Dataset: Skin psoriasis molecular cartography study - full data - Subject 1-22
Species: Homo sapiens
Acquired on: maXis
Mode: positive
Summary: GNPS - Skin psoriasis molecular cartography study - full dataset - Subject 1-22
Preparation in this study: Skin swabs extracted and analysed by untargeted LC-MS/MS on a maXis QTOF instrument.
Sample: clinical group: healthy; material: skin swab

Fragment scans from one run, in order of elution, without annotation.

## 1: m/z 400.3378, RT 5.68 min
400.335 999
281.246 949
296.289 404
282.255 223
297.293 181
264.131 109
357.171 105
334.155 104
331.193 90
369.971 83
299.191 78
287.151 71
337.214 67
251.023 64
386.166 60
294.991 57
385.264 47
383.218 45

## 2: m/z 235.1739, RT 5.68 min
86.096 999
175.090 554

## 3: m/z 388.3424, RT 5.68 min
269.246 999
270.247 430
195.096 255
323.183 251
284.220 219
243.216 215
281.261 211
349.074 171
254.241 150
227.901 146
281.290 142
303.874 142
341.136 139
369.188 135
304.230 113
386.206 98

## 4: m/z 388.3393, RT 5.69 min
269.246 999
388.336 562
386.316 402
123.083 151
147.023 109
300.942 90
231.090 87
257.046 66
267.323 61
289.095 57
307.237 57
269.993 44
249.115 39
109.109 22

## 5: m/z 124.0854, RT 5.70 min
124.088 999
124.034 489
123.083 243

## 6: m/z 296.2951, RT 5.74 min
191.144 999
123.115 650
179.016 562
278.296 562
266.276 462
277.246 375

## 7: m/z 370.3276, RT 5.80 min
370.329 999
281.245 847
125.095 201
368.253 182
243.130 177
185.070 171
251.928 157
229.150 155
193.024 149
268.992 144
258.203 141
281.212 141
235.132 135
337.208 124
153.126 119
225.048 119
368.303 108
326.302 105
368.195 102
295.229 97
204.025 88
282.273 52

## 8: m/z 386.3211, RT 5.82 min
269.249 999
297.211 228
367.107 185
282.281 173
177.125 161
181.085 146
344.211 140
255.227 115
147.115 100
384.248 97
268.140 85
302.804 55
164.077 49

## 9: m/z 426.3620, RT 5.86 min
426.359 999
307.268 379
168.112 194
201.164 164
377.109 164
308.264 161
424.270 146
340.864 137
399.219 137
253.081 131
313.295 122
374.246 119
253.053 113
309.285 107
158.959 104
181.119 104
407.244 69
387.139 63
125.886 33

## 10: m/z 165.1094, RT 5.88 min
133.088 999
120.981 677
124.091 365

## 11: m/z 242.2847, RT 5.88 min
242.285 999
159.970 59

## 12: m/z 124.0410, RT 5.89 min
124.087 999
124.037 296
123.093 151
124.366 24
124.425 20

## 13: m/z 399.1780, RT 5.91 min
296.295 999
399.183 398
297.298 365
245.150 218
118.087 166
397.327 151
199.069 140
292.159 130
270.111 125
223.180 116
244.072 114
295.226 109
219.143 102
194.935 95
339.204 95
316.999 92
160.043 78
239.147 78
123.041 57
173.215 54

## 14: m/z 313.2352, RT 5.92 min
272.872 999
311.247 710
271.161 644
292.079 644
205.087 578
279.222 500
223.105 473
169.121 394
297.155 250
238.180 223

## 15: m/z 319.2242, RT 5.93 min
319.222 999
301.212 262
155.141 95
317.297 91
207.051 59
189.089 36

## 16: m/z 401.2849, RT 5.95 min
296.290 999
399.357 586
235.110 243
297.283 232
132.110 195
283.259 184
179.116 173
355.181 173
229.074 166
365.330 166
319.224 162
337.218 155
119.052 140
399.184 136
236.011 133

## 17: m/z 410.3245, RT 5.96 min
410.319 999
183.973 162
209.048 157
125.135 151
213.102 143
310.279 134
215.176 112
406.001 109
393.310 90
281.136 67
367.237 62

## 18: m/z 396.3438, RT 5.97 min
396.349 999
245.219 263
347.078 243
339.166 230
296.286 226
161.004 214
372.303 206
167.105 198
109.056 190
308.821 133
300.916 121
308.082 101
386.737 93
310.130 89
310.052 81
308.336 65
380.010 44

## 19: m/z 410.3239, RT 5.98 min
410.319 999
264.267 235
327.081 224
272.958 164
318.203 164
333.103 156
181.083 153
213.113 153
231.132 142
385.947 139
335.183 135
283.006 117
132.102 78
306.917 78
250.139 75

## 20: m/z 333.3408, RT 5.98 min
119.086 999
212.237 814
237.928 320
314.255 250
190.950 245
295.166 95

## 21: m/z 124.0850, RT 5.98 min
124.086 999
115.969 90

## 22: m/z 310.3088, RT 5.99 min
310.306 999
221.123 145
280.297 133
269.978 87
293.207 74
251.123 71
251.191 71
173.912 28

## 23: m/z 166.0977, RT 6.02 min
166.098 999
151.013 360
120.079 186
84.958 177
120.981 177
144.004 177
84.056 147
124.085 128

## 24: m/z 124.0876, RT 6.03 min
124.087 999
124.039 301
124.529 17

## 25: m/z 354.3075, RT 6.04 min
331.301 999
219.100 391
167.103 330
117.076 302
211.069 254
147.082 236
313.292 226
149.099 207
306.065 165
263.233 155
331.999 118
231.753 71
180.098 52

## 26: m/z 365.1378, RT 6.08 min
363.305 999
323.133 832
97.100 642
225.007 619
151.076 583
119.080 476
187.904 392
281.289 333
109.106 309
171.021 214

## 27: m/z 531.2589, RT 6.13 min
228.063 999
133.084 852
377.657 852
469.390 799
227.133 732
283.167 719
89.063 692
222.182 692
451.368 626
342.152 573
286.272 533
365.121 533
158.904 519
529.294 519
337.185 506
412.298 506
503.226 493
452.364 439
528.344 373
453.036 346

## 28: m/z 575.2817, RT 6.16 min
575.287 999
161.094 124
162.085 111
133.082 110
183.109 95
201.026 93
481.332 93
452.295 92
559.125 88
205.105 85
293.164 85
227.136 82
367.261 79
539.336 79
555.446 79
566.409 77
397.280 75
471.074 72
455.329 70
267.155 69
318.224 67
289.175 65
365.135 65
405.268 64
364.852 62
402.298 62
433.245 61
525.351 61

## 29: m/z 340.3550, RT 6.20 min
340.356 999
324.331 223
168.136 178
113.076 157
258.144 121
251.233 100
174.951 97
338.085 85

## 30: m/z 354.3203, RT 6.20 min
331.302 999
354.317 387
313.286 358
332.312 293
135.087 260
352.350 217
101.044 186
337.222 181
112.072 175
131.084 166
280.152 164
275.196 158
317.328 152
316.890 133
95.014 119
167.143 110
333.293 107
296.005 90
261.186 73
314.337 51

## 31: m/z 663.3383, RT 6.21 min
663.333 999
661.396 94
661.435 89
543.375 78
233.169 75
297.137 71
253.251 70
345.213 70
264.194 69
625.413 66
184.078 63
177.105 61
381.040 58
267.091 56
544.384 56
155.940 55
265.105 54
411.328 54
351.110 53
133.084 51
188.095 51
502.283 51
540.369 51
251.181 50
327.133 50
465.184 48
213.112 47
661.321 47

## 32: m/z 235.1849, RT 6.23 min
235.181 999
210.963 106
177.119 85
86.096 75
211.975 65
190.156 41

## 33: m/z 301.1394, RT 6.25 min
239.166 999
116.011 742
285.247 656
225.181 428

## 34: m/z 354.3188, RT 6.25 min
331.308 999
354.323 651
332.307 223
285.263 217
313.292 203
352.342 168
177.161 166
283.147 163
333.303 143
209.084 137
169.098 134
197.225 131
247.168 131
307.159 123
324.325 123
127.094 114
352.290 111
293.953 108
95.016 103
251.276 103
153.166 94
336.328 91
153.109 54
320.049 34

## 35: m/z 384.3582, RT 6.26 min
284.259 999
283.263 937
97.104 494
324.144 420
226.089 346
205.151 341
158.153 329
367.294 290
239.090 284
299.107 278
262.935 250
323.274 250
347.255 238
245.067 227
243.192 204
309.283 170
289.279 165
289.694 119
382.001 119
289.271 102
285.030 62

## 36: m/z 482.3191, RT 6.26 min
283.263 999
284.266 256
133.086 165
167.084 105
339.161 103
97.027 99
95.050 97
444.227 87
369.865 81
255.235 74
244.081 70
429.954 70
329.170 66
458.199 64
466.266 64
273.189 54
404.119 52
395.228 33
284.001 29

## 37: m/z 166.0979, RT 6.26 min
166.097 999
84.960 239
124.088 235

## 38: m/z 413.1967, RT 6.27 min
297.277 999
313.219 163
183.092 160
411.097 160
310.280 157
246.999 154
253.189 154
199.105 151
327.135 151
283.266 148
267.116 142
330.953 127
173.097 112
281.132 112
249.021 109
340.869 95
341.157 74
268.910 56
394.232 53

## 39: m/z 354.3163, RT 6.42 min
331.305 999
147.086 325
333.311 313
113.074 306
109.102 298
117.080 255
183.210 255
332.313 255
279.224 251
259.275 243
300.170 239
292.240 215
161.100 208
277.195 180
349.303 161
161.129 149
301.259 145
329.288 145
314.290 141
335.285 78

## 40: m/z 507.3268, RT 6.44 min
166.101 999
177.116 693
343.158 693
403.268 679
199.106 666
458.323 666
311.173 626
347.167 626
323.197 546
323.251 506
393.287 493
406.317 493
419.291 480
505.264 439
505.357 426
460.147 400
251.158 320

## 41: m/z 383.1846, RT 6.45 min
383.184 999
324.319 470
297.110 401
130.081 269
245.934 245
237.152 230
101.059 215
289.090 186
343.216 176
181.119 171
265.109 171
297.278 157
359.249 142
349.229 113
246.895 88
304.693 54

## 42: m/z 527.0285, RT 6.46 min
454.989 999
527.033 873
452.979 503
467.312 439
173.066 378
524.363 309
163.072 301
263.904 278
507.315 259
221.136 255
454.339 252
171.092 244
511.222 244
525.306 236
278.138 229
294.073 221
267.153 214
444.331 214
407.009 198
281.001 191
309.210 183
301.080 179
412.992 175
326.213 172
375.080 172
183.099 164
373.227 164
437.379 156

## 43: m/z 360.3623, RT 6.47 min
360.367 999
281.249 908
240.271 522
225.162 259
228.078 232
241.273 232
265.262 232
337.133 227
181.059 209
319.129 145
358.367 104
156.995 77

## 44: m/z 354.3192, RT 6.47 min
354.320 999
331.304 722
338.341 631
313.288 295
225.069 254
259.260 242
259.239 226
332.306 210
189.111 204
313.189 179
227.131 173
336.299 163
197.220 160
335.288 157
145.106 138
295.282 116
324.319 110
187.146 104
333.305 101
227.060 69
253.283 53

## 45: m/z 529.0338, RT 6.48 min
529.032 999
454.992 895
527.030 589
457.000 391
452.994 358
137.096 283
413.013 257
190.091 224
221.109 209
147.092 194
219.101 194
457.994 190
102.024 186
455.979 183
263.910 179
508.342 179
261.893 175
237.115 164
451.320 164
300.088 160
369.958 157
509.378 157
205.165 153
239.097 149
254.215 145
527.449 145
431.273 142
278.130 138

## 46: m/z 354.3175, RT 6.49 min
331.303 999
354.321 954
314.279 277
332.305 271
161.137 247
349.311 247
333.300 223
117.069 220
313.301 214
312.191 199
276.233 190
147.073 153
253.285 144
259.252 144
261.224 135
295.152 123
113.072 120
338.341 120
308.335 117
335.294 111
295.293 81
135.143 78
340.973 75
335.660 48
335.711 39

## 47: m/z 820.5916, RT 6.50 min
820.594 999
359.205 186
133.084 144
301.278 131
386.294 131
319.192 126
503.274 126
787.436 126
663.422 119
385.227 117
177.109 104
227.135 104
436.095 104
319.227 102
514.219 99
818.495 99
220.126 94
134.087 92
717.006 89
509.111 87
344.112 84
526.324 84
613.407 84
802.527 84
533.279 82
433.209 79
591.317 79
359.067 74

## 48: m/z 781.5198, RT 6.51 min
781.525 999
111.079 62
700.475 62
231.162 57
192.065 47
651.910 43
221.132 42
749.505 42
779.469 41
223.804 40
309.207 40
669.967 40
718.371 40
760.546 39
309.093 38
681.416 38
779.115 38
107.069 37
684.365 37
327.139 35
397.328 34
778.583 34
287.224 33
777.560 33
195.100 31
497.309 31
587.414 31
635.098 31

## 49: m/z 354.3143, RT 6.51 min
354.319 999
331.297 435
332.304 398
99.062 345
113.078 221
107.051 200
270.998 179
227.176 161
313.287 158
125.133 129
350.314 129
352.189 129
111.113 127
236.178 127
131.087 116
117.072 111
239.151 111
244.224 103
266.220 100
332.394 92
231.202 90
314.294 82
313.971 47

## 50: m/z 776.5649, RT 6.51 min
776.571 999
177.113 181
739.512 93
234.110 79
247.152 77
503.321 76
716.307 75
736.042 75
498.379 72
625.236 69
541.966 66
671.259 66
461.270 61
89.057 59
191.100 58
745.358 58
301.262 57
377.232 55
367.270 52
529.326 51
465.279 50
759.606 50
425.208 48
405.229 46
661.343 43
465.338 41
695.024 41
677.345 40

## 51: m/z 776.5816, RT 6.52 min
776.570 999
177.112 212
257.248 165
101.066 161
759.554 140
223.114 137
224.107 133
222.136 123
283.144 116
171.097 114
363.203 114
289.190 109
353.206 109
221.140 107
712.758 107
395.375 105
423.290 105
460.298 105
115.955 102
167.031 102
561.268 102
359.135 98
493.281 98
217.119 93
402.196 93
720.352 91
424.148 86
448.304 86
